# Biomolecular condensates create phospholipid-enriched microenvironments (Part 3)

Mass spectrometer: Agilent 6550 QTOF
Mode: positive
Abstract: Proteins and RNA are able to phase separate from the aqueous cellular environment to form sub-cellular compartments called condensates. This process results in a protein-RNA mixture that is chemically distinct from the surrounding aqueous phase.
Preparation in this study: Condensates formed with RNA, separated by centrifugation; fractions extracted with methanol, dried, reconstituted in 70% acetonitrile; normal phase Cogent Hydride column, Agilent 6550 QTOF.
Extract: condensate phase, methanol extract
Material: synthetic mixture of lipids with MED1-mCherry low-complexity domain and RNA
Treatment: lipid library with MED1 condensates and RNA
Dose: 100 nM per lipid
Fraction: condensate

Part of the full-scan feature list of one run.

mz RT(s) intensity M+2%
269.140 1584 5.3e4 -
255.125 1584 4.9e4 -
263.238 1584 4.7e4 -
149.061 1584 4.4e4 -
370.258 1584 4.1e4 -
141.092 1584 3.5e4 -
224.130 1584 3.2e4 -
322.239 1584 2.9e4 -
138.093 1584 2.6e4 -
255.233 1584 2.3e4 -
267.195 1584 2.0e4 -
193.123 1584 1.8e4 -
211.099 1584 1.7e4 -
279.270 1584 1.5e4 -
258.178 1584 1.4e4 -
349.143 1584 1.4e4 -
275.257 1584 1.1e4 -
179.144 1584 1.0e4 -
143.107 1584 8.8e3 -
115.040 1585 5.0e4 -
238.226 1585 4.4e4 -
269.175 1585 3.9e4 -
215.129 1585 3.9e4 -
296.218 1585 3.7e4 -
249.222 1585 3.5e4 -
163.040 1585 3.4e4 -
261.110 1585 2.8e4 -
163.076 1585 2.5e4 -
220.143 1585 2.5e4 -
323.186 1585 2.4e4 -
241.217 1585 2.4e4 -
213.150 1585 2.4e4 -
183.102 1585 2.3e4 -
247.131 1585 2.3e4 -
255.159 1585 2.3e4 -
95.086 1585 2.0e4 -
195.139 1585 1.8e4 -
247.207 1585 1.5e4 -
185.155 1585 1.4e4 -
211.133 1585 1.3e4 -
245.190 1585 1.3e4 -
201.089 1585 1.2e4 -
275.166 1585 1.2e4 -
163.112 1585 1.1e4 -
177.129 1585 1.1e4 -
281.250 1585 1.1e4 -
232.156 1585 1.0e4 -
111.081 1585 1.0e4 -
449.291 1585 9.8e3 -
133.051 1585 9.6e3 -
274.204 1585 9.1e3 -
181.087 1585 8.9e3 -
247.200 1586 1.7e4 -
109.096 1586 1.6e4 -
185.148 1586 1.5e4 -
122.091 1586 1.2e4 -
250.182 1586 9.1e3 -
209.154 1587 5.2e4 -
165.056 1587 4.9e4 -
267.160 1587 4.1e4 -
174.077 1587 3.7e4 -
107.050 1587 3.1e4 -
177.090 1587 2.9e4 -
137.061 1587 2.7e4 -
333.169 1587 2.6e4 -
282.280 1587 2.4e4 -
341.198 1587 2.2e4 -
315.153 1587 2.2e4 -
384.260 1587 1.7e4 -
287.237 1587 1.6e4 -
358.224 1587 1.5e4 -
123.045 1587 1.5e4 -
181.123 1587 1.5e4 -
242.177 1587 1.4e4 -
282.246 1587 1.3e4 -
265.215 1587 1.3e4 -
229.089 1587 1.2e4 -
249.148 1587 1.2e4 -
268.228 1587 1.2e4 -
267.232 1587 1.2e4 -
211.170 1587 1.2e4 -
190.108 1587 9.7e3 -
269.169 1589 4.0e4 -
239.121 1589 2.5e4 -
127.070 1589 1.9e4 -
240.161 1589 1.4e4 -
211.163 1589 1.3e4 -
173.082 1589 1.1e4 -
137.090 1589 1.0e4 -
239.227 1589 9.5e3 -
344.203 1589 9.1e3 -
174.071 1590 3.6e4 -
227.195 1590 2.7e4 -
306.125 1590 2.3e4 -
189.082 1590 2.0e4 -
284.201 1590 1.1e4 -
247.088 1590 1.1e4 -
283.203 1593 4.4e4 -
107.050 1593 3.5e4 -
313.194 1593 2.9e4 -
270.207 1593 2.0e4 -
352.233 1593 2.0e4 -
333.168 1594 2.6e4 -
247.095 1594 1.3e4 -
179.107 1594 1.2e4 -
270.176 1594 1.2e4 -
275.166 1594 1.2e4 -
267.232 1594 1.2e4 -
177.128 1594 1.1e4 -
181.086 1594 9.2e3 -
204.115 1595 3.7e4 -
155.071 1595 3.4e4 -
338.234 1595 3.0e4 -
187.097 1595 2.3e4 -
267.195 1595 2.2e4 -
213.186 1595 2.0e4 -
95.086 1595 1.9e4 -
384.260 1595 1.6e4 -
314.097 1595 1.5e4 -
233.191 1595 1.5e4 -
211.170 1595 1.3e4 -
201.089 1595 1.2e4 -
195.175 1595 1.2e4 -
232.156 1595 1.1e4 -
269.209 1595 1.1e4 -
215.164 1595 1.0e4 -
177.057 1595 9.8e3 -
241.147 1595 9.3e3 -
278.264 1595 9.1e3 -
267.125 1596 4.3e4 -
141.092 1596 3.9e4 -
195.103 1596 3.5e4 -
327.208 1596 3.4e4 -
285.171 1596 2.9e4 -
137.061 1596 2.8e4 -
356.244 1596 2.7e4 -
163.076 1596 2.5e4 -
241.217 1596 2.5e4 -
306.131 1596 2.4e4 -
46.065 1596 2.4e4 -
255.233 1596 2.2e4 -
197.082 1596 2.0e4 -
259.198 1596 1.9e4 -
127.076 1596 1.8e4 -
171.103 1596 1.7e4 -
132.067 1596 1.7e4 -
109.102 1596 1.6e4 -
282.245 1596 1.5e4 -
239.199 1596 1.5e4 -
253.178 1596 1.5e4 -
245.190 1596 1.4e4 -
242.176 1596 1.3e4 -
363.159 1596 1.3e4 -
261.186 1596 1.2e4 -
179.144 1596 1.2e4 -
264.244 1596 1.1e4 -
223.098 1596 1.1e4 -
137.097 1596 1.0e4 -
233.155 1596 1.0e4 -
229.180 1596 1.0e4 -
199.097 1596 1.0e4 -
344.209 1596 9.8e3 -
335.234 1597 4.6e4 -
249.186 1597 4.0e4 -
249.222 1597 4.0e4 -
269.175 1597 3.9e4 -
328.213 1597 3.2e4 -
347.184 1597 2.8e4 -
205.087 1597 2.6e4 -
227.202 1597 2.5e4 -
247.131 1597 2.3e4 -
255.159 1597 2.3e4 -
199.170 1597 2.0e4 -
289.249 1597 1.7e4 -
287.237 1597 1.6e4 -
279.269 1597 1.6e4 -
181.123 1597 1.5e4 -
292.200 1597 1.4e4 -
123.081 1597 1.3e4 -
281.175 1597 1.3e4 -
173.088 1597 1.3e4 -
217.122 1597 1.2e4 -
181.160 1597 1.2e4 -
229.089 1597 1.2e4 -
268.229 1597 1.1e4 -
249.147 1597 1.1e4 -
353.236 1597 1.1e4 -
281.211 1597 1.0e4 -
270.144 1597 1.0e4 -
224.130 1598 3.3e4 -
323.136 1598 3.2e4 -
331.101 1598 2.7e4 -
342.228 1598 2.5e4 -
282.280 1598 2.4e4 -
183.102 1598 2.2e4 -
155.107 1598 1.7e4 -
213.114 1598 1.6e4 -
340.216 1598 1.4e4 -
185.155 1598 1.4e4 -
284.206 1598 1.1e4 -
122.097 1598 9.8e3 -
303.270 1598 9.5e3 -
359.086 1598 9.0e3 -
255.124 1599 5.4e4 -
115.040 1599 4.8e4 -
323.186 1599 2.5e4 -
213.149 1599 2.4e4 -
227.129 1599 1.5e4 -
236.098 1599 1.4e4 -
201.113 1599 1.4e4 -
283.267 1599 1.3e4 -
253.216 1599 1.3e4 -
99.045 1599 1.2e4 -
449.291 1599 1.1e4 -
191.144 1599 8.6e3 -
185.118 1599 8.4e3 -
165.056 1600 4.9e4 -
267.160 1600 4.5e4 -
149.060 1600 4.4e4 -
279.193 1600 4.4e4 -
160.061 1600 4.0e4 -
215.129 1600 4.0e4 -
163.040 1600 3.3e4 -
322.239 1600 3.1e4 -
344.116 1600 2.2e4 -
179.072 1600 1.7e4 -
240.167 1600 1.4e4 -
339.227 1600 1.0e4 -
190.108 1600 1.0e4 -
247.170 1600 1.0e4 -
369.233 1602 5.4e4 -
345.064 1602 5.2e4 -
267.153 1602 4.3e4 -
283.196 1602 4.0e4 -
215.122 1602 3.9e4 -
328.206 1602 3.1e4 -
338.228 1602 3.1e4 -
227.154 1602 3.0e4 -
261.103 1602 3.0e4 -
313.188 1602 2.9e4 -
137.054 1602 2.7e4 -
285.164 1602 2.7e4 -
323.180 1602 2.4e4 -
241.210 1602 2.4e4 -
333.162 1602 2.4e4 -
210.187 1602 2.2e4 -
46.060 1602 2.1e4 -
247.124 1602 2.1e4 -
127.070 1602 1.7e4 -
352.228 1602 1.6e4 -
109.096 1602 1.5e4 -
247.220 1602 1.4e4 -
280.157 1602 1.4e4 -
256.184 1602 1.3e4 -
245.183 1602 1.3e4 -
268.221 1602 1.2e4 -
365.161 1602 1.2e4 -
275.159 1602 1.2e4 -
270.170 1602 1.2e4 -
349.136 1602 1.1e4 -
133.045 1602 1.0e4 -
209.147 1604 5.1e4 -
335.228 1604 3.8e4 -
356.238 1604 2.5e4 -
331.094 1604 2.5e4 -
347.177 1604 2.5e4 -
255.153 1604 2.3e4 -
197.075 1604 2.0e4 -
171.133 1604 1.9e4 -
211.092 1604 1.8e4 -
258.171 1604 1.5e4 -
247.199 1604 1.4e4 -
254.141 1604 1.3e4 -
261.215 1604 1.3e4 -
371.254 1604 1.1e4 -
228.226 1604 1.1e4 -
179.137 1604 1.0e4 -
281.244 1604 1.0e4 -
215.157 1604 9.2e3 -
165.049 1606 4.6e4 -
249.215 1606 3.8e4 -
249.179 1606 3.8e4 -
370.252 1606 3.6e4 -
331.049 1606 2.9e4 -
205.153 1606 2.3e4 -
341.192 1606 2.2e4 -
270.200 1606 1.9e4 -
273.214 1606 1.5e4 -
227.122 1606 1.5e4 -
279.263 1606 1.4e4 -
253.171 1606 1.4e4 -
340.209 1606 1.3e4 -
173.082 1606 1.2e4 -
331.121 1606 1.1e4 -
111.075 1606 1.0e4 -
313.146 1607 1.0e4 -
265.247 1608 3.2e4 -
177.083 1608 3.2e4 -
187.090 1608 2.4e4 -
205.080 1608 2.3e4 -
191.100 1608 2.0e4 -
303.195 1608 2.0e4 -
155.101 1608 1.7e4 -
193.116 1608 1.6e4 -
223.120 1608 1.6e4 -
201.106 1608 1.5e4 -
233.184 1608 1.4e4 -
240.160 1608 1.3e4 -
167.101 1608 1.2e4 -
279.223 1608 1.2e4 -
310.126 1609 1.7e4 -
255.118 1610 5.0e4 -
342.221 1610 2.5e4 -
189.082 1610 2.3e4 -
163.069 1610 2.2e4 -
183.096 1610 2.1e4 -
261.236 1610 1.7e4 -
179.065 1610 1.7e4 -
236.091 1610 1.5e4 -
211.163 1610 1.3e4 -
177.121 1610 1.2e4 -
109.059 1610 1.2e4 -
449.285 1610 1.1e4 -
267.225 1610 1.1e4 -
143.101 1610 9.6e3 -
160.055 1611 4.6e4 -
174.071 1611 3.9e4 -
141.085 1611 3.6e4 -
296.211 1611 3.6e4 -
213.179 1611 2.1e4 -
310.119 1611 1.9e4 -
210.115 1611 1.8e4 -
175.105 1611 1.8e4 -
282.238 1611 1.5e4 -
211.126 1611 1.4e4 -
201.082 1611 1.3e4 -
266.178 1611 1.2e4 -
233.148 1611 1.2e4 -
263.231 1612 4.4e4 -
269.168 1612 3.8e4 -
306.124 1612 2.3e4 -
95.080 1612 2.0e4 -
153.085 1612 1.9e4 -
269.241 1612 1.9e4 -
358.218 1612 1.4e4 -
239.192 1612 1.4e4 -
314.090 1612 1.3e4 -
247.088 1612 1.2e4 -
249.141 1612 1.1e4 -
232.149 1612 1.1e4 -
143.074 1612 9.5e3 -
209.154 1615 5.3e4 -
369.240 1615 4.6e4 -
249.186 1615 4.0e4 -
163.040 1615 3.1e4 -
227.160 1615 2.8e4 -
227.202 1615 2.5e4 -
181.051 1615 2.4e4 -
187.098 1615 2.2e4 -
269.248 1615 2.1e4 -
155.108 1615 1.7e4 -
287.237 1615 1.6e4 -
193.123 1615 1.6e4 -
211.099 1615 1.6e4 -
247.227 1615 1.6e4 -
273.221 1615 1.3e4 -
195.175 1615 1.1e4 -
217.122 1615 1.1e4 -
228.233 1615 1.0e4 -
232.156 1615 1.0e4 -
165.092 1616 5.3e4 -
255.125 1616 4.9e4 -
160.062 1616 4.5e4 -
345.071 1616 4.2e4 -
155.071 1616 3.2e4 -
331.056 1616 3.1e4 -
177.089 1616 3.0e4 -
205.087 1616 2.6e4 -
303.201 1616 2.0e4 -
171.140 1616 2.0e4 -
279.270 1616 1.7e4 -
207.175 1616 1.7e4 -
213.113 1616 1.5e4 -
352.233 1616 1.4e4 -
179.107 1616 1.4e4 -
167.108 1616 1.4e4 -
242.176 1616 1.3e4 -
358.224 1616 1.3e4 -
247.095 1616 1.2e4 -
198.158 1616 1.2e4 -
365.167 1616 1.2e4 -
245.190 1616 1.2e4 -
264.243 1616 1.1e4 -
267.232 1616 1.0e4 -
143.081 1616 1.0e4 -
327.080 1616 1.0e4 -
211.206 1616 9.7e3 -
346.011 1618 4.6e4 -
267.160 1618 4.4e4 -
265.254 1618 3.3e4 -
